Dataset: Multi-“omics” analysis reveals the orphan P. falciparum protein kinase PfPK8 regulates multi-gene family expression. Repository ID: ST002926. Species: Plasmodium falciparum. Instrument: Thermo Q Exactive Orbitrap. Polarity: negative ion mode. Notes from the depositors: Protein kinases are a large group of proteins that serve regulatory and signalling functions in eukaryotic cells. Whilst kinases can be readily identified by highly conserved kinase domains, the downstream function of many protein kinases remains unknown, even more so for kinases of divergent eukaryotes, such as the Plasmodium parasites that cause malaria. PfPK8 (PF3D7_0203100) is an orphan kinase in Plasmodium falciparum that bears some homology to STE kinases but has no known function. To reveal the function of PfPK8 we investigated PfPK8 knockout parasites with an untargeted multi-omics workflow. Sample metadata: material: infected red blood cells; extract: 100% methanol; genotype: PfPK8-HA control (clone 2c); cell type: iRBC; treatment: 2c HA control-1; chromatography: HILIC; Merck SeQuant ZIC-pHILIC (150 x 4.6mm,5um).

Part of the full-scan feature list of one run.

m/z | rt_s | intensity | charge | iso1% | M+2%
165.041 | 237 | 3.0e6 | - | - | -
298.048 | 237 | 1.4e6 | - | - | -
483.273 | 237 | 1.4e6 | 1 | 30 | -
372.067 | 237 | 9.3e5 | - | - | -
663.521 | 237 | 9.0e5 | - | - | -
224.028 | 237 | 7.7e5 | - | - | -
297.244 | 237 | 7.3e5 | 1 | 23 | -
373.064 | 237 | 6.4e5 | 1 | 25 | -
241.218 | 238 | 1.6e6 | 1 | 17 | -
253.218 | 238 | 1.6e6 | 1 | 18 | -
299.045 | 238 | 8.7e5 | - | - | -
389.077 | 238 | 7.6e5 | - | - | -
487.306 | 238 | 5.8e5 | 1 | 21 | -
301.238 | 239 | 5.7e5 | - | - | -
112.986 | 240 | 1.4e7 | - | - | -
285.207 | 240 | 5.5e5 | - | - | -
371.066 | 241 | 2.8e6 | - | - | -
637.505 | 241 | 9.0e5 | 1 | 44 | -
271.192 | 241 | 8.2e5 | 1 | 17 | -
817.544 | 241 | 5.8e5 | - | - | -
255.255 | 241 | 5.4e5 | - | - | -
269.212 | 242 | 8.4e5 | 1 | 16 | -
255.197 | 242 | 6.2e5 | 1 | 10 | -
712.493 | 243 | 1.3e6 | - | - | -
665.537 | 243 | 8.1e5 | - | - | -
845.575 | 243 | 6.5e5 | - | - | -
738.508 | 244 | 1.2e6 | - | - | -
842.556 | 244 | 1.1e6 | 1 | 53 | -
764.521 | 244 | 9.6e5 | 1 | 49 | -
868.572 | 244 | 7.3e5 | 1 | 52 | -
313.079 | 245 | 2.4e6 | 1 | 30 | 17
740.524 | 245 | 1.3e6 | - | - | -
257.176 | 245 | 9.9e5 | 1 | 19 | -
199.171 | 245 | 1.9e6 | 1 | 13 | -
844.571 | 245 | 1.3e6 | - | - | -
713.495 | 245 | 6.3e5 | - | - | -
818.556 | 246 | 2.8e6 | 1 | 48 | -
816.540 | 246 | 1.2e6 | - | - | -
766.535 | 246 | 9.2e5 | 1 | 44 | -
847.591 | 246 | 8.0e5 | - | - | -
639.520 | 246 | 6.3e5 | - | - | -
243.160 | 247 | 1.4e6 | 1 | 15 | -
806.555 | 247 | 6.6e5 | 1 | 55 | -
742.540 | 248 | 1.6e6 | 1 | 42 | -
714.509 | 248 | 1.5e6 | - | - | -
741.528 | 248 | 6.1e5 | - | - | -
820.572 | 249 | 7.8e6 | 1 | 45 | 16
792.542 | 249 | 1.7e6 | 1 | 49 | -
846.587 | 249 | 1.6e6 | - | - | -
403.307 | 249 | 1.3e6 | - | - | -
253.076 | 249 | 5.6e5 | - | - | -
848.602 | 251 | 1.9e6 | 1 | 48 | -
794.556 | 251 | 1.5e6 | 1 | 43 | 15
227.165 | 251 | 5.3e5 | - | - | -
239.060 | 252 | 5.1e6 | - | - | -
240.060 | 252 | 9.1e5 | - | - | -
241.056 | 252 | 5.7e5 | - | - | -
715.514 | 252 | 5.7e5 | - | - | -
229.145 | 253 | 1.5e6 | 1 | 12 | -
375.275 | 253 | 8.9e5 | 1 | 27 | -
171.139 | 254 | 1.4e6 | 1 | 12 | -
215.129 | 258 | 1.8e6 | 1 | 12 | -
599.320 | 259 | 8.7e5 | 1 | 34 | 11
213.150 | 259 | 5.8e5 | 1 | 12 | -
157.124 | 260 | 2.8e6 | 1 | 10 | -
112.986 | 261 | 1.4e7 | - | - | -
201.113 | 269 | 1.6e6 | 1 | 11 | -
143.108 | 269 | 1.0e6 | - | - | -
112.986 | 279 | 1.4e7 | - | - | -
205.160 | 281 | 5.9e5 | - | - | -
187.098 | 282 | 1.7e6 | 1 | 9 | -
129.092 | 285 | 5.9e5 | - | - | -
271.192 | 286 | 5.9e5 | 1 | 20 | -
171.103 | 287 | 8.6e5 | - | - | -
215.093 | 287 | 6.4e5 | 1 | 19 | -
173.082 | 288 | 1.6e6 | 1 | 9 | -
237.125 | 288 | 5.9e5 | 1 | 15 | -
313.119 | 288 | 5.4e5 | 1 | 28 | -
371.219 | 289 | 7.9e6 | 1 | 20 | 3
185.106 | 289 | 3.6e6 | 2 | 19 | -
634.321 | 289 | 3.1e6 | 1 | 28 | 11
677.497 | 289 | 2.7e6 | 1 | 44 | 9
513.330 | 289 | 2.6e6 | - | - | -
739.499 | 289 | 2.3e6 | - | - | -
316.657 | 289 | 1.6e6 | 2 | 39 | -
370.235 | 289 | 1.5e6 | - | - | -
115.077 | 289 | 1.0e6 | - | - | -
236.615 | 289 | 9.6e5 | 2 | 20 | -
159.066 | 289 | 9.3e5 | 1 | 7 | -
298.190 | 289 | 8.6e5 | 2 | 31 | -
243.160 | 289 | 7.9e5 | - | - | -
498.257 | 289 | 7.4e5 | 1 | 37 | -
229.144 | 289 | 7.1e5 | - | - | -
257.176 | 289 | 7.0e5 | 1 | 13 | -
454.231 | 289 | 6.1e5 | 1 | 23 | -
101.061 | 289 | 5.9e5 | - | - | -
547.734 | 289 | 5.8e5 | 2 | 62 | -
468.247 | 289 | 5.7e5 | 1 | 20 | -
528.268 | 290 | 8.1e6 | 1 | 27 | 6
451.329 | 290 | 5.5e6 | 1 | 23 | 4
487.306 | 290 | 3.4e6 | 1 | 29 | 35
474.236 | 290 | 2.0e6 | 1 | 29 | 5
514.327 | 290 | 1.7e6 | 1 | 29 | 6
713.474 | 290 | 9.1e5 | - | - | -
215.129 | 290 | 5.5e5 | - | - | -
129.056 | 291 | 5.4e5 | - | - | -
257.151 | 297 | 6.8e5 | 1 | 12 | -
112.986 | 300 | 9.7e6 | - | - | -
112.986 | 318 | 9.4e6 | - | - | -
112.986 | 321 | 9.7e6 | - | - | -
112.986 | 342 | 9.8e6 | - | - | -
112.986 | 347 | 8.9e6 | - | - | -
112.986 | 351 | 9.4e6 | - | - | -
112.986 | 360 | 9.2e6 | - | - | -
112.986 | 398 | 9.1e6 | - | - | -
717.528 | 409 | 1.2e6 | - | - | -
415.184 | 409 | 6.4e5 | 1 | 21 | 5
716.524 | 413 | 2.8e6 | - | - | -
745.559 | 418 | 7.2e5 | - | - | -
112.986 | 423 | 8.9e6 | - | - | -
864.569 | 424 | 5.8e5 | - | - | -
744.555 | 427 | 1.7e6 | - | - | -
863.565 | 427 | 1.1e6 | - | - | -
835.531 | 432 | 5.7e5 | - | - | -
788.545 | 433 | 1.4e6 | 1 | 45 | -
112.986 | 439 | 9.8e6 | - | - | -
353.049 | 440 | 6.1e5 | 1 | 22 | -
112.986 | 454 | 1.1e7 | - | - | -
129.092 | 457 | 1.1e6 | - | - | -
873.671 | 457 | 9.8e5 | 1 | 53 | -
875.685 | 457 | 6.2e5 | - | - | -
399.250 | 458 | 5.3e5 | - | - | -
112.986 | 459 | 1.1e7 | - | - | -
109.004 | 459 | 2.0e6 | 1 | 5 | -
293.176 | 460 | 9.2e5 | - | - | -
143.108 | 460 | 6.2e5 | - | - | -
171.103 | 462 | 8.2e5 | 1 | 11 | -
193.051 | 462 | 6.4e5 | 1 | 11 | -
227.202 | 462 | 5.6e6 | 1 | 15 | 2
763.561 | 462 | 3.9e6 | 1 | 44 | 15
151.015 | 462 | 2.2e6 | 1 | 7 | -
114.936 | 462 | 1.9e6 | - | - | -
241.156 | 462 | 1.6e6 | 1 | 12 | -
213.161 | 462 | 8.2e5 | - | - | -
149.995 | 462 | 6.6e5 | 1 | 8 | -
221.082 | 462 | 5.4e5 | - | - | -
116.935 | 463 | 9.5e5 | - | - | -
199.098 | 463 | 5.5e5 | - | - | -
439.329 | 463 | 5.3e5 | - | - | -
115.076 | 464 | 6.2e6 | 1 | 7 | -
385.235 | 465 | 2.2e7 | 1 | 22 | 4
599.321 | 465 | 5.1e6 | 1 | 28 | 9
214.145 | 465 | 2.6e6 | 1 | 14 | -
597.305 | 465 | 1.2e6 | 1 | 27 | -
157.051 | 465 | 1.2e6 | 1 | 6 | -
327.230 | 465 | 8.1e5 | 1 | 23 | -
497.334 | 465 | 7.7e5 | - | - | -
352.065 | 465 | 7.5e5 | - | - | -
371.060 | 465 | 6.9e5 | 1 | 25 | -
440.311 | 465 | 6.8e5 | 1 | 24 | -
127.077 | 465 | 6.3e5 | - | - | -
611.403 | 465 | 6.3e5 | 1 | 39 | -
242.176 | 465 | 5.5e5 | - | - | -
451.329 | 466 | 3.1e7 | 1 | 28 | 4
677.497 | 466 | 1.9e7 | 1 | 43 | 10
353.049 | 466 | 1.8e7 | 1 | 22 | 4
739.498 | 466 | 1.5e7 | 1 | 48 | 13
513.330 | 466 | 1.4e7 | 1 | 41 | 9
225.161 | 466 | 1.4e7 | 1 | 12 | 1
101.061 | 466 | 5.6e6 | 1 | 5 | -
474.236 | 466 | 4.1e6 | 1 | 27 | -
487.306 | 466 | 3.9e6 | 1 | 25 | 30
159.066 | 466 | 2.4e6 | 1 | 7 | -
237.125 | 466 | 2.3e6 | 1 | 12 | -
121.030 | 466 | 1.8e6 | - | - | -
316.657 | 466 | 1.6e6 | 2 | 37 | -
634.321 | 466 | 1.4e6 | 1 | 40 | -
143.071 | 466 | 1.3e6 | - | - | -
524.300 | 466 | 1.2e6 | 1 | 34 | -
227.140 | 466 | 9.9e5 | 1 | 9 | -
527.346 | 466 | 9.1e5 | - | - | -
480.310 | 466 | 8.8e5 | 1 | 31 | -
201.125 | 466 | 8.7e5 | 1 | 7 | -
805.387 | 466 | 8.2e5 | 1 | 50 | -
131.035 | 466 | 8.0e5 | - | - | -
452.280 | 466 | 7.8e5 | - | - | -
753.514 | 466 | 7.4e5 | 1 | 43 | -
370.235 | 466 | 7.4e5 | 1 | 18 | -
122.025 | 466 | 7.2e5 | - | - | -
478.295 | 466 | 7.1e5 | 1 | 34 | -
229.156 | 466 | 6.9e5 | - | - | -
467.324 | 466 | 6.7e5 | - | - | -
391.285 | 466 | 6.5e5 | 1 | 31 | -
242.140 | 466 | 6.4e5 | - | - | -
200.129 | 466 | 6.1e5 | - | - | -
667.422 | 466 | 6.1e5 | 2 | 76 | -
157.087 | 466 | 6.1e5 | - | - | -
571.289 | 466 | 5.8e5 | - | - | -
143.035 | 466 | 5.8e5 | - | - | -
713.474 | 466 | 5.8e5 | 1 | 39 | 49
454.231 | 466 | 5.7e5 | - | - | -
596.401 | 466 | 5.5e5 | 1 | 35 | -
556.325 | 466 | 5.5e5 | 1 | 23 | -
190.054 | 466 | 5.4e5 | - | - | -
528.268 | 467 | 9.7e6 | 1 | 26 | 6
129.056 | 467 | 2.8e6 | 1 | 7 | -
138.056 | 467 | 2.2e6 | 1 | 7 | -
236.615 | 467 | 1.8e6 | - | - | -
127.040 | 467 | 1.8e6 | 1 | 4 | 5
128.035 | 467 | 1.7e6 | 1 | 5 | -
117.056 | 467 | 1.3e6 | - | - | -
254.698 | 467 | 1.3e6 | - | - | -
369.251 | 467 | 1.3e6 | 1 | 16 | -
99.009 | 467 | 9.2e5 | - | - | -
87.045 | 467 | 8.9e5 | - | - | -
187.109 | 467 | 8.7e5 | - | - | -
134.047 | 467 | 8.6e5 | - | - | -
121.041 | 467 | 7.8e5 | - | - | -
145.051 | 467 | 6.0e5 | - | - | -
308.126 | 468 | 8.6e5 | 1 | 18 | -
87.009 | 470 | 6.3e5 | 1 | 4 | -
87.009 | 474 | 6.3e5 | 1 | 4 | -
168.067 | 491 | 8.8e5 | 1 | 9 | -
112.986 | 496 | 7.5e6 | - | - | -
112.986 | 520 | 7.6e6 | - | - | -
89.024 | 531 | 7.0e6 | - | - | -
915.597 | 534 | 1.0e6 | 1 | 50 | -
497.172 | 534 | 8.7e5 | - | - | -
237.060 | 540 | 5.8e5 | - | - | -
89.024 | 543 | 1.3e7 | - | - | -
89.024 | 547 | 1.5e7 | - | - | -
220.101 | 550 | 6.2e6 | 1 | 11 | 5
237.124 | 550 | 1.1e6 | 1 | 10 | -
458.200 | 550 | 1.0e6 | 1 | 22 | -
613.390 | 551 | 1.6e6 | 1 | 40 | 12
112.986 | 553 | 7.7e6 | - | - | -
237.117 | 554 | 2.3e6 | - | - | -
89.024 | 555 | 1.8e7 | 1 | 4 | -
237.071 | 555 | 1.2e6 | - | - | -
112.986 | 563 | 8.4e6 | - | - | -
237.066 | 564 | 2.7e6 | - | - | -
237.111 | 564 | 1.7e6 | - | - | -
237.124 | 564 | 1.2e6 | - | - | -
237.071 | 569 | 2.0e6 | - | - | -
237.117 | 573 | 3.3e6 | 1 | 9 | 3
112.986 | 575 | 7.4e6 | - | - | -
237.060 | 575 | 1.6e6 | - | - | -
237.132 | 575 | 6.7e5 | - | - | -
237.124 | 583 | 1.7e6 | - | - | -
371.219 | 586 | 5.8e5 | - | - | -
237.066 | 588 | 4.1e6 | 1 | 6 | 4
690.431 | 588 | 8.1e5 | - | - | -
481.161 | 588 | 7.9e5 | 1 | 25 | -
111.020 | 588 | 6.1e5 | - | - | -
237.060 | 595 | 2.4e6 | 1 | 9 | -
237.045 | 596 | 5.8e5 | - | - | -
237.071 | 598 | 1.9e6 | - | - | -
112.986 | 599 | 7.7e6 | - | - | -
237.117 | 599 | 3.7e6 | 1 | 9 | -
128.035 | 600 | 5.5e6 | 1 | 7 | -
247.094 | 600 | 5.7e5 | - | - | -
415.184 | 601 | 2.9e6 | 1 | 21 | -
485.192 | 602 | 6.8e5 | - | - | -
653.283 | 604 | 1.6e6 | 1 | 35 | 12
237.137 | 605 | 7.5e5 | - | - | -
373.130 | 608 | 1.0e6 | 1 | 14 | -
135.031 | 609 | 7.7e6 | 1 | 5 | -
237.066 | 610 | 3.9e6 | 1 | 7 | 4
237.124 | 610 | 2.1e6 | - | - | -
164.072 | 613 | 3.9e6 | 1 | 10 | -
237.116 | 613 | 3.9e6 | 1 | 10 | -
237.060 | 613 | 2.4e6 | - | - | -
237.066 | 617 | 3.8e6 | - | - | -
237.111 | 617 | 2.9e6 | - | - | -
237.124 | 617 | 2.1e6 | - | - | -
237.131 | 620 | 1.1e6 | - | - | -
237.059 | 621 | 2.7e6 | - | - | -
237.052 | 623 | 1.6e6 | - | - | -
237.117 | 624 | 6.6e6 | - | - | -
237.071 | 624 | 4.0e6 | - | - | -
237.066 | 628 | 9.8e6 | 1 | 7 | 4
237.124 | 628 | 4.9e6 | 1 | 9 | -
146.046 | 628 | 1.5e6 | - | - | -
1189.487 | 628 | 6.9e5 | - | - | -
475.118 | 628 | 6.8e5 | - | - | -
715.289 | 628 | 6.8e5 | - | - | -
238.095 | 629 | 4.4e7 | 1 | 7 | -
237.045 | 630 | 9.9e5 | - | - | -
1190.489 | 631 | 5.7e5 | 1 | 63 | -
237.091 | 632 | 5.0e8 | - | - | -
475.190 | 632 | 4.6e7 | 1 | 20 | 11
239.087 | 632 | 2.1e7 | 1 | 9 | -
713.289 | 633 | 2.5e6 | 1 | 29 | -
951.388 | 633 | 1.5e6 | 1 | 39 | 34
299.092 | 634 | 8.8e6 | 1 | 12 | 4
237.111 | 635 | 6.8e6 | - | - | -
237.071 | 639 | 3.2e6 | - | - | -
689.428 | 640 | 2.0e6 | - | - | -
237.058 | 642 | 1.2e6 | - | - | -
497.172 | 647 | 1.1e6 | 1 | 22 | 13
915.597 | 648 | 1.0e6 | 1 | 56 | 20
259.074 | 648 | 9.8e5 | 1 | 9 | -
157.026 | 648 | 8.6e5 | 1 | 6 | -
130.087 | 650 | 1.1e7 | 1 | 7 | -
514.326 | 650 | 1.0e6 | 1 | 30 | -
267.074 | 651 | 1.7e6 | 1 | 11 | 3
135.031 | 652 | 9.1e5 | 1 | 6 | -
259.130 | 652 | 7.4e5 | 1 | 14 | 5
233.078 | 654 | 6.9e5 | 1 | 10 | -
382.173 | 659 | 2.8e6 | 1 | 19 | 3
332.147 | 675 | 1.2e6 | 1 | 13 | -
677.497 | 678 | 8.2e5 | 1 | 44 | 11
130.087 | 679 | 7.6e6 | 1 | 7 | -
740.496 | 679 | 6.1e5 | - | - | -
513.330 | 680 | 8.0e5 | - | - | -
451.329 | 682 | 1.7e6 | - | - | -
225.161 | 682 | 9.0e5 | - | - | -
739.498 | 683 | 6.9e5 | - | - | -
185.093 | 686 | 2.8e6 | 1 | 9 | -
215.104 | 690 | 2.6e6 | 1 | 10 | -
148.044 | 693 | 1.3e6 | 1 | 8 | 4
203.083 | 696 | 3.2e6 | - | - | -
165.019 | 707 | 1.5e6 | - | - | -
166.054 | 707 | 1.3e6 | - | - | -
242.079 | 711 | 7.6e5 | 1 | 9 | -
225.100 | 717 | 6.7e5 | 1 | 10 | -
205.083 | 717 | 5.3e5 | 1 | 8 | -
211.084 | 718 | 7.3e5 | 1 | 8 | -
96.970 | 724 | 1.6e6 | - | - | -
98.967 | 724 | 6.5e5 | - | - | -
135.030 | 726 | 1.5e6 | 1 | 5 | 2
96.970 | 730 | 4.7e6 | - | - | -
305.045 | 732 | 1.1e6 | 1 | 12 | 4
98.967 | 733 | 2.6e6 | - | - | -
150.042 | 735 | 1.1e6 | 1 | 6 | -
197.808 | 737 | 1.4e6 | - | - | -
195.811 | 737 | 1.1e6 | - | - | -
199.805 | 737 | 6.4e5 | - | - | -
96.970 | 740 | 1.1e7 | - | - | -
246.058 | 741 | 1.3e6 | 1 | 9 | -
92.928 | 745 | 6.2e5 | - | - | -
179.056 | 746 | 3.7e6 | 1 | 7 | 1
245.043 | 748 | 3.7e6 | 1 | 5 | 1
96.970 | 749 | 1.6e7 | - | - | -
98.967 | 749 | 6.7e6 | - | - | -
116.072 | 749 | 3.3e6 | 1 | 7 | -
371.219 | 749 | 8.6e5 | - | - | -
232.094 | 749 | 8.4e5 | 1 | 7 | -
134.865 | 749 | 5.4e5 | - | - | -
92.928 | 750 | 8.0e5 | - | - | -
318.061 | 753 | 1.2e6 | 1 | 12 | 36
282.085 | 753 | 8.0e5 | 1 | 11 | -
94.925 | 755 | 7.0e5 | - | - | -
330.061 | 757 | 1.5e6 | 1 | 14 | -
197.808 | 757 | 1.3e6 | - | - | -
195.811 | 757 | 1.0e6 | - | - | -
199.805 | 757 | 6.6e5 | - | - | -
112.994 | 758 | 8.3e5 | - | - | -
145.062 | 758 | 6.6e5 | 1 | 8 | -
321.050 | 763 | 5.1e6 | 1 | 12 | 2
96.970 | 764 | 2.0e7 | 1 | 1 | 41
197.808 | 764 | 2.1e6 | - | - | -
195.811 | 764 | 1.6e6 | - | - | -
114.056 | 764 | 9.7e5 | - | - | -
199.805 | 764 | 9.5e5 | - | - | -
112.994 | 764 | 7.4e5 | - | - | -
112.975 | 765 | 6.0e5 | - | - | -
132.868 | 765 | 5.3e5 | - | - | -
275.089 | 767 | 9.1e5 | 1 | 12 | -
346.056 | 767 | 7.9e5 | 1 | 15 | -
112.979 | 767 | 5.4e5 | - | - | -
112.986 | 770 | 3.9e7 | 1 | 2 | -
325.116 | 770 | 7.9e6 | 1 | 15 | 2
216.043 | 771 | 1.3e6 | - | - | -
174.986 | 771 | 1.3e6 | 1 | 4 | -
89.024 | 771 | 7.3e5 | - | - | -
229.083 | 771 | 6.7e5 | 1 | 11 | 6
176.057 | 772 | 9.4e5 | 1 | 6 | -
197.808 | 772 | 5.5e5 | - | - | -
376.136 | 773 | 5.5e6 | 1 | 15 | 3
217.049 | 773 | 1.3e6 | - | - | -
326.065 | 773 | 7.4e5 | 1 | 11 | -
218.041 | 773 | 5.3e5 | - | - | -
180.067 | 774 | 4.3e6 | 1 | 12 | -
245.078 | 774 | 1.6e6 | 1 | 10 | -
385.235 | 774 | 8.0e5 | - | - | -
487.306 | 775 | 4.1e6 | 1 | 30 | 39
175.073 | 775 | 1.1e6 | 1 | 8 | -
713.474 | 776 | 3.6e6 | 1 | 44 | 40
112.996 | 776 | 6.0e5 | - | - | -
89.024 | 777 | 7.3e5 | 1 | 6 | -
112.994 | 784 | 5.7e5 | - | - | -
166.054 | 787 | 7.9e5 | - | - | -
228.099 | 788 | 2.2e6 | 1 | 9 | -
195.051 | 793 | 9.2e5 | 1 | 8 | -
677.497 | 797 | 6.1e5 | 1 | 41 | -
165.041 | 797 | 5.4e5 | 1 | 6 | -
451.329 | 798 | 1.1e6 | - | - | -
231.099 | 803 | 1.7e6 | 1 | 11 | 2
514.326 | 804 | 5.6e5 | 1 | 28 | 6
